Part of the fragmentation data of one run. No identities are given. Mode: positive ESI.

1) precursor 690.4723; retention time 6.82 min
strong (>30%): 690.4691
medium (5-30%): 87.0455 123.1166 264.1823 687.5156 687.9998 688.4915
weak (<5%): 159.8311 401.0193 679.4836

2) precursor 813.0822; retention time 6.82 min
strong (>30%): 175.1321 252.2727 563.3737 795.5722 811.0984 813.0942
medium (5-30%): 117.0927 201.9674 426.4844 644.5812

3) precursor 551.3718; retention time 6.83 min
strong (>30%): 551.3782
medium (5-30%): 83.0591 87.0420 133.0792 184.8885 244.1647 254.2931 282.2838 325.2215 343.7784

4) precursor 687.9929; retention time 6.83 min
strong (>30%): 87.0454 99.0807 184.8942 235.1621 319.7374 409.3060 685.3717 685.4566 686.4619 688.0023

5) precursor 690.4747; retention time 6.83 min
strong (>30%): 690.4717
medium (5-30%): 101.0944 157.1261 175.1313 293.2083 400.2184 552.5398 687.9988 688.5051
weak (<5%): 161.0230

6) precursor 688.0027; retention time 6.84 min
strong (>30%): 87.0435 115.0748 117.0887 157.1247 158.1266 175.1307 202.0741 206.1434 642.7245 687.9927

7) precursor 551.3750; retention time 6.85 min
strong (>30%): 551.3742
medium (5-30%): 140.0717 157.1023 175.1323 190.0195 215.1399 233.1767 299.2893 418.9783 543.9019

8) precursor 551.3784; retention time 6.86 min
strong (>30%): 551.3708
medium (5-30%): 81.0341 87.0441 90.9745 117.0908 145.0908 175.1340 233.0137 282.2707 296.2587

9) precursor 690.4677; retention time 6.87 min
strong (>30%): 690.4765
medium (5-30%): 89.0595 99.0795 177.1158 226.9459 317.8741 433.0213 552.5452 687.9899 688.6198

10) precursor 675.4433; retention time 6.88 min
strong (>30%): 675.4492
medium (5-30%): 157.1258 182.8968 206.1380 365.1327 528.1147 640.4214 672.6198 672.9680 673.4598

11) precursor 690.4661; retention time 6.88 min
strong (>30%): 690.4762
medium (5-30%): 87.0464 206.1539 263.9595 280.1616 282.9356 293.1754 595.9140 687.9890 688.5066

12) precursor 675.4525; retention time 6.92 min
strong (>30%): 673.4712 675.4536
medium (5-30%): 99.0800 157.1203 235.1636 371.2367 641.4316 652.4498 672.9722 673.6495

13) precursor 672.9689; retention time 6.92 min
strong (>30%): 157.1203 206.1388 669.4363 669.9412 670.4349 670.4798 670.6105 672.9717
medium (5-30%): 670.3881 670.9410

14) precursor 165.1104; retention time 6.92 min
strong (>30%): 124.0870
medium (5-30%): 107.0642 123.0903 148.0895 165.1088
weak (<5%): 117.0703 125.0650 125.0917 126.0488 146.0652

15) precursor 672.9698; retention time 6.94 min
strong (>30%): 669.4290 669.9297 670.6068
medium (5-30%): 157.1221 195.9706 371.1646 506.2402 584.7360 652.4686 670.4597

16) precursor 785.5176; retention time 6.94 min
strong (>30%): 783.5521 785.5178
medium (5-30%): 87.0452 168.0345 184.0740 337.1020 371.2329 762.5152 782.0985 783.0342

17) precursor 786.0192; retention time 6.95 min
strong (>30%): 87.0448 783.0344 786.0186
medium (5-30%): 151.0094 365.1370 515.3369 762.5242 782.9789 783.5381 784.0476

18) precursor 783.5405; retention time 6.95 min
strong (>30%): 87.0446 229.1442 763.0082 781.0515 783.5453
medium (5-30%): 342.2117 720.7440 760.1695 781.5534 781.6916

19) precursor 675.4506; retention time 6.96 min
strong (>30%): 675.4528
medium (5-30%): 87.0431 170.0265 177.1219 226.9534 538.5121 652.9547 672.4658 672.9761 673.4796

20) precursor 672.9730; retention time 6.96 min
strong (>30%): 669.4321 669.9309 670.4519 670.6161 672.9708
medium (5-30%): 152.0150 235.1779 670.5260 670.9566 670.9844

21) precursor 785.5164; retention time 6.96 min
strong (>30%): 87.0441 783.0422 783.5322 785.5141
medium (5-30%): 763.0192
weak (<5%): 81.0305 117.0879 203.1252 733.4945 762.5183

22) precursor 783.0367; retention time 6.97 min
strong (>30%): 87.0441 783.0391
medium (5-30%): 88.0469 117.0901 255.1541 258.1515 762.5157 779.5074 780.5784 781.0575

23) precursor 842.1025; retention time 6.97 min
strong (>30%): 117.0908 200.9522 216.9158 301.3141 319.2131 547.4390 706.6399 838.6722 839.6035 842.0952

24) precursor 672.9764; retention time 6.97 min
strong (>30%): 669.9329 670.6074 672.9711
medium (5-30%): 176.9961 293.2100 558.4632 640.4131 669.4344 670.5010 670.9647

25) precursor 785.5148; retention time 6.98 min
strong (>30%): 783.0402 783.5449 785.5178
medium (5-30%): 87.0453
weak (<5%): 81.0330 203.1321 229.1443 762.5096 763.0114 783.7437

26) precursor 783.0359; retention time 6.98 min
strong (>30%): 87.0442 783.0372
medium (5-30%): 203.1286 229.1400 261.1726 762.5175 763.0156 763.5056 780.4736 780.5421

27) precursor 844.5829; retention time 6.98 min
strong (>30%): 844.5827
medium (5-30%): 175.1342 284.8099 300.9422 389.2517 666.6398 684.6558 816.0663 842.6026 842.6733

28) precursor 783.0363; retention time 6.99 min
strong (>30%): 87.0430 783.0380
medium (5-30%): 81.0292 229.1418 287.1822 644.5953 762.5136 779.5031 780.5648 781.0519

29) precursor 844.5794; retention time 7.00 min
strong (>30%): 844.5840
medium (5-30%): 842.1004 842.6095
weak (<5%): 115.0970 117.0909 282.2844 313.2003 621.9427 840.6475 841.5719

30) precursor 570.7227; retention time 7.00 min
strong (>30%): 570.7183
medium (5-30%): 120.9724 147.0184 213.1219 226.9707 235.9638 275.0715 336.9382 526.7596 568.5569

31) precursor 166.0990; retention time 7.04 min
strong (>30%): 124.0870 166.0973
medium (5-30%): 125.0780
weak (<5%): 81.0406 107.0606 148.0818 149.0770

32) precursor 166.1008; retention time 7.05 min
strong (>30%): 124.0865 166.0978
medium (5-30%): 125.0743
weak (<5%): 83.0637 84.0439 85.0390 93.0166 107.0618 148.0839 149.0714

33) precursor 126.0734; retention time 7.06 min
strong (>30%): 84.0434 84.9609 85.0756 99.0947 109.0650 124.0869

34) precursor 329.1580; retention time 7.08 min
strong (>30%): 329.1577
medium (5-30%): 90.9753 123.0414 124.0876 158.9619 165.1145 191.0282 203.1240 207.1223 327.2442

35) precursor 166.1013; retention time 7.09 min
strong (>30%): 124.0874 166.0975
medium (5-30%): 84.0468 148.0856 149.0816
weak (<5%): 81.0422 85.0370 107.0601 107.9902 125.0762

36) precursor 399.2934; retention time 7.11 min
strong (>30%): 83.0876 117.9571 184.8871 190.8975 237.1108 242.0103 266.9046 285.0710 337.0982 371.1895

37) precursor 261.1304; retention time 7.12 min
strong (>30%): 261.1342
medium (5-30%): 90.9744 126.0274 151.1092 158.0760 175.1107 218.1436
weak (<5%): 149.0126 218.0883 251.9103

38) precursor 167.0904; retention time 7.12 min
strong (>30%): 124.0864
medium (5-30%): 84.0427 125.0849 149.0760
weak (<5%): 81.0356 82.0284 85.0569 109.0745 150.0610 151.0109

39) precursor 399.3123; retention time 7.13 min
strong (>30%): 399.3095
medium (5-30%): 80.9515 87.9812 138.9807 184.8904 213.9810 311.1844 397.2461
weak (<5%): 184.0121 337.1155

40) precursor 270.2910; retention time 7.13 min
strong (>30%): 80.9481 148.0876 154.0563 158.0597 176.1073 185.8973 198.0910 211.0945 224.1399 230.1413

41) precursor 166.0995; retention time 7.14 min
strong (>30%): 124.0869 166.0975
medium (5-30%): 125.0732 125.0863
weak (<5%): 84.0453 148.0863 149.0793 150.0648 151.0093

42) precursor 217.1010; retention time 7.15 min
strong (>30%): 80.9490 199.0649
medium (5-30%): 90.9747 123.0128 136.0477 148.0005 174.0654 174.1041 176.1040 201.1140

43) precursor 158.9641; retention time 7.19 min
strong (>30%): 90.9769
medium (5-30%): 91.9804 132.0070
weak (<5%): 145.0798

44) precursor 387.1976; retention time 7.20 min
strong (>30%): 385.2597 387.1956
medium (5-30%): 90.9807 125.0257 169.0317 216.9222 252.8725 345.1596 385.1158 385.3028

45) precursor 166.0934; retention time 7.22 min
strong (>30%): 124.0878
medium (5-30%): 83.0599 125.0723 125.0862
weak (<5%): 84.0453 97.0749 107.0616 149.0431 149.0910 150.0523

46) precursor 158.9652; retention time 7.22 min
strong (>30%): 90.9772
medium (5-30%): 91.9817
weak (<5%): 117.9567

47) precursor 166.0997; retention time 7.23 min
strong (>30%): 124.0869 166.0980
weak (<5%): 81.0349 83.0625 84.0417 85.0424 108.0563 125.0753 148.0924 149.0890

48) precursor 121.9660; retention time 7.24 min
strong (>30%): 121.9679
medium (5-30%): 82.0641 95.0623 106.0471 106.0624

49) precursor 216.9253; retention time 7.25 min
strong (>30%): 80.9486 90.9776 121.9694 161.0805
medium (5-30%): 99.0849 116.0242 122.0852 149.0755 162.0986 189.1393

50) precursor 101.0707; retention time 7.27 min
strong (>30%): 101.0712
medium (5-30%): 83.0862

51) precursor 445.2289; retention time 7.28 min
strong (>30%): 443.3383
medium (5-30%): 140.0733 148.0139 152.9665 184.8889 226.9511 309.1435 389.1727 399.2297 443.2427

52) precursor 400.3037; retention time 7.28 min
strong (>30%): 131.0125 166.0468 184.8859 185.1541 213.9825 261.1068 362.1443 398.2330 398.2964 398.3706

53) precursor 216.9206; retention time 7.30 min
strong (>30%): 80.9476 90.9770 122.0713 149.0836
medium (5-30%): 175.0957 200.0923 201.1134

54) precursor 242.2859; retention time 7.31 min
strong (>30%): 242.2867
medium (5-30%): 85.0992 106.9514 130.0406 162.1081 177.9746 182.0527 184.8894 215.1345 216.1235

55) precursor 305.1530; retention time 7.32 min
strong (>30%): 80.9460 91.0539 105.0024 123.0794 169.0276 189.0157 191.0322 259.0084 289.1455 303.1450

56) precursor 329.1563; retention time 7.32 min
strong (>30%): 329.1563
medium (5-30%): 90.9752 101.0621 149.0534 158.9652 176.9741 184.9216 283.1541 327.1496 327.3681

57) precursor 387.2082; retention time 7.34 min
strong (>30%): 385.2572 385.2892
medium (5-30%): 80.9460 168.0357 216.9245 295.1472 325.1937 341.1969 383.9496 385.1827

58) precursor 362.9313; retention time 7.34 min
strong (>30%): 90.9753 158.9651 226.9497 361.1481
medium (5-30%): 82.9468 124.8877 162.0121 195.9708 249.1061 361.2900

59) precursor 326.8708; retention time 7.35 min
strong (>30%): 90.9757 158.9662
medium (5-30%): 116.0586 116.9720 123.0867 176.9751 190.9057 197.0836 325.1594 325.2735

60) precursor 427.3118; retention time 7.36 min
strong (>30%): 90.9788 148.0003 158.9615 184.8921 226.9422 425.1810 425.2162
medium (5-30%): 168.0382 253.9270 380.8800

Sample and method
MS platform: impact
Run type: blank
Method: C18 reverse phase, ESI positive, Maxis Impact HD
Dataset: Malawi Legume Study
